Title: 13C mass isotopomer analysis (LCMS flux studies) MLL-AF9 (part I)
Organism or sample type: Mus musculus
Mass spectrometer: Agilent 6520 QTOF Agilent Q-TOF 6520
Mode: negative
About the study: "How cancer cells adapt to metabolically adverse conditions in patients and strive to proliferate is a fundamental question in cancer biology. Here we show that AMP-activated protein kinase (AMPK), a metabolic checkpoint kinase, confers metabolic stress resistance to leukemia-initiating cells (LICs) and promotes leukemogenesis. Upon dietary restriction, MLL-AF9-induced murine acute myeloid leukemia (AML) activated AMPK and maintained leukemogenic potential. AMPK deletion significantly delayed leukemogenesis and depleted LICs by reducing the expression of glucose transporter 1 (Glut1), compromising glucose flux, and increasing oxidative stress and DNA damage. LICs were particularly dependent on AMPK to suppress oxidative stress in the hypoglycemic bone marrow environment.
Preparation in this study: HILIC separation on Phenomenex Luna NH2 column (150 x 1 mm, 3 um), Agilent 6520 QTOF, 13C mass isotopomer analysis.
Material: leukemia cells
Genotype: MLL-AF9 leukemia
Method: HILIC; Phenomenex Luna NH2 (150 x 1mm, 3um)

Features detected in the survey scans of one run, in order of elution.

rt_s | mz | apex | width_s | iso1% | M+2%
87 | 674.516 | 1.7e3 | 18 | - | -
87 | 679.549 | 1.6e3 | 13 | - | -
87 | 525.135 | 1.4e3 | 10 | - | -
87 | 966.999 | 1.2e3 | 8 | - | -
88 | 391.287 | 3.1e3 | 57 | 32 | -
88 | 678.545 | 2.0e3 | 77 | - | -
88 | 681.523 | 1.3e3 | 20 | - | -
89 | 652.542 | 2.7e3 | 31 | 53 | 47
89 | 599.527 | 2.6e3 | 17 | - | -
89 | 659.539 | 1.9e3 | 10 | - | -
89 | 657.531 | 1.8e3 | 26 | - | -
89 | 509.359 | 1.4e3 | 50 | - | -
90 | 671.270 | 3.6e3 | 5 | - | -
90 | 673.264 | 1.5e3 | 7 | - | -
90 | 790.590 | 1.4e3 | 20 | - | -
91 | 421.144 | 6.1e3 | 5 | - | -
91 | 407.256 | 5.7e3 | 5 | 26 | -
91 | 473.217 | 4.8e3 | 6 | - | -
91 | 326.034 | 2.2e3 | 63 | - | -
91 | 431.298 | 2.0e3 | 4 | - | -
91 | 758.492 | 1.3e3 | 25 | - | -
92 | 409.264 | 2.6e3 | 4 | - | -
93 | 199.805 | 1.4e3 | 14 | - | -
93 | 193.053 | 1.3e3 | 52 | - | -
94 | 423.095 | 4.9e3 | 6 | 36 | 46
94 | 391.121 | 1.8e3 | 11 | - | -
94 | 176.044 | 1.8e3 | 11 | - | -
94 | 373.125 | 1.5e3 | 10 | - | -
94 | 466.135 | 1.3e3 | 6 | - | -
95 | 389.122 | 3.7e3 | 10 | - | -
95 | 330.083 | 3.2e3 | 9 | - | -
95 | 390.128 | 3.1e3 | 9 | - | -
95 | 312.908 | 3.0e3 | 8 | - | -
95 | 276.050 | 2.7e3 | 9 | - | -
95 | 450.104 | 2.0e3 | 9 | - | -
95 | 458.213 | 1.5e3 | 7 | - | -
95 | 502.248 | 1.5e3 | 12 | - | -
96 | 388.132 | 6.0e3 | 9 | - | -
96 | 288.067 | 3.5e3 | 9 | - | -
96 | 306.073 | 3.0e3 | 10 | - | -
96 | 422.112 | 2.5e3 | 5 | - | -
96 | 333.105 | 2.5e3 | 10 | - | -
96 | 304.063 | 2.4e3 | 10 | - | -
96 | 215.031 | 2.3e3 | 12 | - | -
96 | 431.172 | 2.3e3 | 11 | - | -
96 | 316.063 | 2.1e3 | 9 | - | -
96 | 119.031 | 1.8e3 | 8 | - | -
96 | 513.287 | 1.3e3 | 8 | - | -
97 | 141.016 | 5.3e3 | 17 | - | -
97 | 331.104 | 4.7e3 | 8 | - | -
97 | 329.092 | 3.6e3 | 10 | - | -
97 | 317.094 | 2.6e3 | 11 | - | -
97 | 332.096 | 1.8e3 | 4 | - | -
97 | 517.263 | 1.7e3 | 7 | - | -
97 | 276.932 | 1.6e3 | 9 | - | -
97 | 303.079 | 1.5e3 | 12 | - | -
97 | 318.078 | 1.3e3 | 7 | - | -
97 | 136.935 | 1.3e3 | 15 | - | -
98 | 208.934 | 4.6e3 | 10 | - | -
98 | 330.919 | 4.1e3 | 8 | - | -
98 | 636.242 | 4.1e3 | 9 | - | -
98 | 232.924 | 3.2e3 | 9 | - | -
98 | 195.032 | 2.9e3 | 10 | - | -
98 | 259.919 | 2.9e3 | 10 | - | -
98 | 257.923 | 2.8e3 | 9 | - | -
98 | 162.838 | 2.8e3 | 12 | - | -
98 | 470.252 | 2.5e3 | 8 | - | -
98 | 210.931 | 2.5e3 | 7 | - | -
98 | 672.222 | 2.3e3 | 5 | - | -
98 | 503.268 | 2.0e3 | 14 | - | -
98 | 501.259 | 1.9e3 | 21 | - | -
98 | 372.137 | 1.8e3 | 9 | - | -
98 | 648.282 | 1.8e3 | 6 | - | -
98 | 314.905 | 1.6e3 | 8 | - | -
98 | 332.915 | 1.6e3 | 8 | - | -
98 | 545.278 | 1.6e3 | 8 | - | -
98 | 360.136 | 1.3e3 | 8 | - | -
98 | 261.131 | 1.3e3 | 12 | - | -
99 | 670.222 | 3.2e3 | 9 | - | -
99 | 160.841 | 2.6e3 | 11 | - | -
99 | 134.893 | 2.3e3 | 17 | - | -
99 | 529.282 | 2.1e3 | 15 | - | -
99 | 415.176 | 2.1e3 | 9 | - | -
99 | 486.249 | 2.1e3 | 20 | - | -
99 | 527.276 | 1.5e3 | 14 | - | -
99 | 519.266 | 1.2e3 | 9 | - | -
100 | 640.278 | 4.2e3 | 13 | 32 | -
100 | 580.258 | 3.8e3 | 13 | 32 | -
100 | 197.807 | 3.1e3 | 14 | - | -
101 | 724.988 | 3.5e3 | 3 | 70 | -
101 | 195.809 | 2.7e3 | 14 | - | -
101 | 723.977 | 2.3e3 | 4 | - | -
101 | 674.511 | 1.5e3 | 5 | - | -
102 | 981.019 | 2.8e3 | 34 | - | -
102 | 469.220 | 1.7e3 | 11 | - | -
102 | 577.352 | 1.4e3 | 6 | - | -
103 | 648.264 | 2.9e3 | 5 | - | -
103 | 684.243 | 2.4e3 | 5 | - | -
103 | 472.249 | 2.1e3 | 13 | - | -
103 | 496.257 | 2.1e3 | 14 | - | -
103 | 431.182 | 1.2e3 | 7 | - | -
104 | 487.281 | 2.7e3 | 18 | - | -
104 | 538.256 | 1.9e3 | 9 | - | -
104 | 313.097 | 1.7e3 | 8 | - | -
104 | 321.074 | 1.3e3 | 6 | - | -
104 | 502.259 | 1.3e3 | 7 | - | -
105 | 471.252 | 3.7e3 | 11 | - | -
105 | 695.564 | 2.4e3 | 10 | - | -
105 | 722.597 | 1.6e3 | 9 | - | -
106 | 515.286 | 3.2e3 | 9 | - | -
107 | 439.287 | 4.3e3 | 21 | - | -
107 | 724.586 | 2.6e3 | 9 | - | -
107 | 513.303 | 2.4e3 | 14 | - | -
107 | 121.032 | 1.8e3 | 8 | - | -
107 | 529.289 | 1.6e3 | 9 | - | -
107 | 444.239 | 1.4e3 | 12 | - | -
108 | 427.308 | 4.6e3 | 8 | 34 | -
108 | 519.109 | 3.8e3 | 21 | - | -
108 | 621.321 | 3.5e3 | 15 | - | -
108 | 453.320 | 2.5e3 | 9 | - | -
108 | 437.138 | 2.3e3 | 26 | 43 | -
108 | 609.288 | 2.1e3 | 15 | - | -
108 | 608.293 | 1.6e3 | 18 | - | -
108 | 256.059 | 1.6e3 | 24 | - | -
108 | 277.127 | 1.5e3 | 5 | - | -
108 | 363.226 | 1.4e3 | 8 | - | -
109 | 465.299 | 3.6e3 | 28 | - | -
109 | 206.162 | 2.8e3 | 13 | - | -
109 | 371.277 | 2.2e3 | 13 | - | -
109 | 519.351 | 1.8e3 | 14 | - | -
109 | 369.244 | 1.8e3 | 30 | - | -
109 | 623.323 | 1.7e3 | 9 | - | -
109 | 528.283 | 1.5e3 | 11 | - | -
109 | 577.338 | 1.5e3 | 7 | - | -
109 | 558.324 | 1.5e3 | 17 | - | -
109 | 440.283 | 1.4e3 | 10 | - | -
109 | 687.260 | 1.4e3 | 11 | - | -
110 | 585.341 | 5.5e3 | 12 | 43 | -
110 | 343.169 | 5.0e3 | 15 | 30 | -
110 | 411.265 | 3.8e3 | 17 | - | -
110 | 219.174 | 3.2e3 | 16 | - | -
110 | 571.311 | 2.3e3 | 10 | - | -
110 | 437.141 | 1.9e3 | 7 | - | -
110 | 277.058 | 1.9e3 | 13 | - | -
110 | 517.276 | 1.8e3 | 21 | - | -
110 | 441.285 | 1.8e3 | 16 | - | -
110 | 299.257 | 1.6e3 | 14 | - | -
110 | 453.158 | 1.5e3 | 9 | - | -
110 | 452.318 | 1.4e3 | 18 | - | -
110 | 279.121 | 1.2e3 | 14 | - | -
111 | 437.289 | 5.8e3 | 15 | 37 | -
111 | 530.300 | 4.5e3 | 16 | 38 | 38
111 | 297.243 | 4.4e3 | 12 | - | -
111 | 554.339 | 4.4e3 | 4 | 38 | -
111 | 392.289 | 3.8e3 | 16 | - | -
111 | 387.276 | 3.7e3 | 16 | 36 | -
111 | 607.288 | 3.7e3 | 16 | - | -
111 | 221.153 | 3.2e3 | 20 | - | -
111 | 463.324 | 3.1e3 | 22 | - | -
111 | 313.091 | 2.6e3 | 6 | - | -
111 | 381.251 | 1.9e3 | 11 | - | -
111 | 385.261 | 1.6e3 | 13 | - | -
111 | 572.315 | 1.5e3 | 15 | - | -
111 | 528.291 | 1.4e3 | 13 | - | -
111 | 464.321 | 1.3e3 | 10 | - | -
111 | 406.299 | 1.3e3 | 7 | - | -
111 | 286.271 | 1.2e3 | 16 | - | -
112 | 410.264 | 3.8e3 | 18 | - | -
112 | 515.296 | 3.4e3 | 6 | 49 | -
112 | 289.216 | 2.1e3 | 15 | - | -
112 | 242.175 | 2.0e3 | 22 | - | -
112 | 556.321 | 1.9e3 | 15 | - | -
112 | 269.246 | 1.9e3 | 20 | - | -
112 | 533.124 | 1.8e3 | 16 | - | -
112 | 462.328 | 1.4e3 | 7 | - | -
112 | 424.306 | 1.2e3 | 9 | - | -
113 | 424.142 | 2.8e3 | 21 | - | -
113 | 461.342 | 2.6e3 | 8 | - | -
113 | 361.261 | 1.9e3 | 10 | - | -
113 | 520.112 | 1.6e3 | 20 | - | -
113 | 461.183 | 1.4e3 | 10 | - | -
114 | 766.538 | 6.1e3 | 15 | 48 | -
114 | 554.343 | 4.7e3 | 7 | - | -
114 | 475.360 | 2.7e3 | 19 | - | -
114 | 793.574 | 2.1e3 | 19 | - | -
114 | 580.356 | 1.9e3 | 11 | - | -
114 | 480.311 | 1.8e3 | 7 | - | -
114 | 581.353 | 1.5e3 | 12 | - | -
114 | 571.318 | 1.2e3 | 6 | - | -
115 | 818.588 | 3.6e3 | 16 | 57 | -
115 | 873.701 | 3.6e3 | 14 | 54 | -
115 | 818.490 | 3.6e3 | 16 | 58 | -
115 | 724.488 | 3.5e3 | 13 | 83 | -
115 | 515.282 | 2.9e3 | 22 | - | -
115 | 341.304 | 1.6e3 | 12 | - | -
115 | 376.282 | 1.4e3 | 10 | - | -
115 | 372.292 | 1.4e3 | 13 | - | -
116 | 830.625 | 6.1e3 | 13 | 51 | -
116 | 674.520 | 4.3e3 | 17 | - | -
116 | 315.289 | 2.5e3 | 20 | - | -
116 | 872.665 | 1.7e3 | 7 | - | -
116 | 199.167 | 1.3e3 | 18 | - | -
116 | 412.261 | 1.3e3 | 12 | - | -
117 | 401.324 | 4.9e3 | 20 | - | -
117 | 804.609 | 3.8e3 | 14 | 52 | -
117 | 792.572 | 3.7e3 | 10 | - | -
117 | 778.584 | 2.7e3 | 17 | - | -
117 | 723.978 | 2.1e3 | 13 | - | -
117 | 725.516 | 2.0e3 | 12 | - | -
118 | 281.247 | 4.7e3 | 22 | 28 | -
118 | 777.565 | 3.5e3 | 15 | - | -
118 | 539.321 | 2.7e3 | 11 | - | -
118 | 781.572 | 2.1e3 | 25 | - | -
118 | 765.398 | 2.0e3 | 17 | 57 | 58
118 | 373.296 | 2.0e3 | 28 | - | -
118 | 782.571 | 1.8e3 | 19 | - | -
118 | 303.232 | 1.7e3 | 20 | - | -
119 | 336.325 | 4.4e3 | 15 | 26 | -
119 | 832.616 | 2.9e3 | 19 | 45 | -
119 | 429.322 | 1.5e3 | 15 | - | -
120 | 533.396 | 5.4e3 | 9 | - | -
120 | 435.290 | 5.2e3 | 14 | 34 | -
120 | 411.258 | 2.9e3 | 9 | - | -
120 | 729.426 | 2.9e3 | 8 | 48 | -
120 | 756.577 | 2.2e3 | 13 | - | -
120 | 333.225 | 2.0e3 | 13 | - | -
120 | 576.466 | 1.9e3 | 11 | - | -
120 | 795.603 | 1.5e3 | 11 | - | -
120 | 489.351 | 1.5e3 | 4 | - | -
120 | 624.570 | 1.5e3 | 18 | - | -
120 | 826.658 | 1.3e3 | 6 | - | -
120 | 858.628 | 1.2e3 | 13 | - | -
121 | 575.448 | 4.8e3 | 9 | - | -
121 | 311.294 | 4.1e3 | 15 | 25 | -
121 | 780.569 | 4.0e3 | 23 | - | -
121 | 375.287 | 3.5e3 | 9 | 36 | -
121 | 794.560 | 2.9e3 | 23 | - | -
121 | 793.308 | 2.9e3 | 17 | 77 | -
121 | 577.444 | 2.9e3 | 9 | - | -
121 | 623.574 | 2.3e3 | 16 | - | -
121 | 333.229 | 1.8e3 | 8 | - | -
121 | 509.359 | 1.8e3 | 27 | - | -
121 | 698.574 | 1.5e3 | 12 | - | -
121 | 697.575 | 1.4e3 | 11 | - | -
121 | 540.324 | 1.3e3 | 6 | - | -
121 | 699.560 | 1.2e3 | 10 | - | -
122 | 461.356 | 4.3e3 | 14 | 37 | -
122 | 165.040 | 4.1e3 | 21 | - | -
122 | 810.679 | 3.8e3 | 12 | - | -
122 | 566.549 | 2.8e3 | 13 | - | -
122 | 477.362 | 2.6e3 | 18 | - | -
122 | 253.216 | 2.6e3 | 16 | - | -
122 | 574.494 | 2.4e3 | 24 | - | -
122 | 816.602 | 2.2e3 | 14 | - | -
122 | 515.427 | 2.0e3 | 20 | - | -
122 | 741.618 | 1.8e3 | 6 | - | -
122 | 467.171 | 1.6e3 | 15 | - | -
122 | 483.355 | 1.5e3 | 9 | - | -
122 | 730.562 | 1.3e3 | 15 | - | -
122 | 247.040 | 1.2e3 | 12 | - | -
123 | 673.529 | 4.7e3 | 13 | - | -
123 | 648.626 | 4.3e3 | 17 | - | -
123 | 427.340 | 4.1e3 | 8 | - | -
123 | 289.086 | 4.0e3 | 17 | - | -
123 | 796.563 | 3.6e3 | 16 | 64 | 42
123 | 757.610 | 3.5e3 | 15 | 54 | -
123 | 313.080 | 2.9e3 | 12 | - | -
123 | 149.010 | 1.6e3 | 15 | - | -
123 | 406.306 | 1.5e3 | 20 | - | -
123 | 240.061 | 1.3e3 | 14 | - | -
123 | 623.399 | 1.2e3 | 9 | - | -
124 | 709.646 | 5.8e3 | 16 | - | -
124 | 223.027 | 5.7e3 | 23 | - | -
124 | 687.403 | 5.1e3 | 9 | 40 | 42
124 | 599.363 | 3.3e3 | 23 | 45 | -
124 | 501.409 | 1.8e3 | 17 | - | -
124 | 712.626 | 1.6e3 | 8 | - | -
125 | 617.483 | 3.9e3 | 13 | - | -
125 | 136.891 | 3.4e3 | 15 | - | -
125 | 816.612 | 2.3e3 | 16 | 69 | -
125 | 811.683 | 2.0e3 | 14 | - | -
125 | 863.657 | 1.6e3 | 18 | - | -
125 | 1090.245 | 1.6e3 | 10 | - | -
125 | 864.656 | 1.5e3 | 22 | - | -
125 | 1089.243 | 1.3e3 | 13 | - | -
125 | 729.587 | 1.3e3 | 18 | - | -
125 | 135.893 | 1.2e3 | 11 | - | -
126 | 116.928 | 4.6e3 | 16 | - | -
126 | 372.303 | 3.5e3 | 13 | - | -
126 | 647.613 | 2.9e3 | 18 | - | -
126 | 279.231 | 2.3e3 | 25 | - | -
126 | 649.630 | 2.2e3 | 16 | 35 | -
126 | 614.360 | 2.1e3 | 16 | - | -
126 | 483.360 | 2.0e3 | 8 | - | -
126 | 374.297 | 1.8e3 | 14 | - | -
126 | 636.504 | 1.7e3 | 6 | - | -
126 | 632.630 | 1.4e3 | 14 | - | -
126 | 241.077 | 1.4e3 | 19 | - | -
126 | 731.571 | 1.2e3 | 15 | - | -
127 | 703.584 | 5.9e3 | 16 | - | -
127 | 790.596 | 5.9e3 | 19 | 55 | 64
127 | 435.322 | 5.6e3 | 12 | - | -
127 | 239.059 | 4.8e3 | 22 | - | -
127 | 379.271 | 4.6e3 | 7 | - | -
127 | 710.514 | 2.0e3 | 6 | - | -
127 | 336.262 | 1.5e3 | 6 | - | -
127 | 713.561 | 1.3e3 | 11 | - | -
127 | 775.614 | 1.3e3 | 11 | - | -
128 | 842.627 | 6.0e3 | 18 | - | -
128 | 672.600 | 3.7e3 | 22 | - | -
128 | 862.656 | 2.4e3 | 19 | - | -
128 | 377.290 | 2.3e3 | 8 | - | -
129 | 646.610 | 6.0e3 | 21 | - | -
129 | 844.624 | 3.3e3 | 26 | - | -
129 | 224.029 | 1.5e3 | 27 | - | -
130 | 407.285 | 4.8e3 | 5 | - | -
130 | 752.564 | 3.8e3 | 9 | - | -
130 | 694.641 | 3.7e3 | 14 | - | -
130 | 737.554 | 2.3e3 | 7 | - | -
130 | 460.368 | 2.0e3 | 17 | - | -
130 | 829.565 | 1.5e3 | 13 | - | -
130 | 388.155 | 1.3e3 | 4 | - | -
131 | 805.985 | 5.4e3 | 15 | - | -
131 | 211.132 | 4.5e3 | 7 | - | -
131 | 715.432 | 2.2e3 | 9 | - | -
131 | 982.992 | 1.7e3 | 14 | - | -
131 | 1091.245 | 1.6e3 | 13 | 76 | -
131 | 785.671 | 1.6e3 | 18 | - | -
131 | 671.272 | 1.5e3 | 9 | - | -
132 | 745.624 | 3.3e3 | 17 | - | -
132 | 727.993 | 2.3e3 | 18 | - | -
132 | 855.978 | 1.8e3 | 9 | - | -
132 | 339.326 | 1.3e3 | 8 | - | -
132 | 351.261 | 1.3e3 | 9 | - | -
133 | 663.514 | 4.8e3 | 14 | - | -
133 | 712.612 | 2.5e3 | 6 | - | -
133 | 590.490 | 1.6e3 | 12 | - | -
133 | 597.355 | 1.6e3 | 17 | - | -
133 | 713.570 | 1.5e3 | 7 | - | -
133 | 747.377 | 1.4e3 | 15 | - | -
133 | 717.434 | 1.3e3 | 7 | - | -
134 | 709.509 | 5.7e3 | 16 | - | -
134 | 662.590 | 5.3e3 | 6 | 53 | -
134 | 617.490 | 5.2e3 | 8 | 47 | 34
134 | 459.365 | 4.9e3 | 17 | - | -
134 | 689.600 | 4.3e3 | 16 | - | -
134 | 645.572 | 3.4e3 | 16 | - | -
134 | 426.789 | 3.1e3 | 11 | - | -
134 | 704.584 | 3.1e3 | 21 | - | -
134 | 717.592 | 3.0e3 | 19 | - | -
134 | 749.603 | 2.8e3 | 7 | - | -
134 | 747.633 | 2.3e3 | 16 | - | -
134 | 553.193 | 2.1e3 | 18 | - | -
134 | 128.034 | 1.9e3 | 20 | - | -
134 | 428.785 | 1.6e3 | 5 | - | -
134 | 466.298 | 1.5e3 | 10 | - | -
134 | 149.013 | 1.4e3 | 9 | - | -
135 | 710.624 | 4.3e3 | 8 | - | -
135 | 711.621 | 3.9e3 | 16 | - | -
135 | 694.631 | 3.5e3 | 6 | 62 | 56
135 | 705.556 | 3.3e3 | 18 | - | -
135 | 640.575 | 3.1e3 | 17 | - | -
135 | 769.630 | 3.0e3 | 14 | - | -
135 | 469.114 | 2.6e3 | 12 | - | -
135 | 958.971 | 2.5e3 | 16 | - | -
135 | 455.323 | 2.2e3 | 13 | - | -
135 | 385.062 | 2.1e3 | 7 | - | -
135 | 577.123 | 2.0e3 | 6 | - | -
135 | 433.136 | 1.9e3 | 18 | - | -
135 | 639.509 | 1.9e3 | 11 | - | -
135 | 739.539 | 1.9e3 | 18 | - | -
135 | 821.637 | 1.9e3 | 8 | - | -
135 | 719.599 | 1.6e3 | 14 | 54 | -
135 | 247.048 | 1.5e3 | 7 | - | -
135 | 761.575 | 1.3e3 | 20 | 64 | -
136 | 663.499 | 5.6e3 | 3 | - | -
136 | 753.556 | 5.5e3 | 29 | - | -
136 | 397.090 | 5.2e3 | 6 | - | -
136 | 614.559 | 5.1e3 | 10 | - | -
136 | 468.315 | 4.7e3 | 20 | - | -
136 | 390.829 | 4.7e3 | 10 | - | -
136 | 388.830 | 4.2e3 | 12 | - | -
136 | 695.175 | 4.2e3 | 8 | 59 | 61
136 | 424.791 | 3.8e3 | 12 | - | -
136 | 392.824 | 3.5e3 | 8 | - | -
136 | 383.067 | 3.4e3 | 7 | - | -
136 | 741.612 | 3.4e3 | 15 | - | -
136 | 422.794 | 3.3e3 | 11 | - | -
136 | 575.117 | 3.1e3 | 6 | - | -
136 | 589.477 | 3.0e3 | 9 | - | -
136 | 455.059 | 2.6e3 | 7 | 40 | -
136 | 771.647 | 2.5e3 | 9 | - | -
136 | 469.121 | 2.4e3 | 9 | - | -
136 | 827.570 | 2.3e3 | 17 | - | -
136 | 589.169 | 2.2e3 | 10 | 53 | -
136 | 590.481 | 2.1e3 | 15 | - | -
136 | 688.428 | 1.9e3 | 5 | - | -
136 | 591.476 | 1.8e3 | 6 | - | -
136 | 705.992 | 1.7e3 | 27 | - | -
136 | 158.081 | 1.5e3 | 4 | - | -
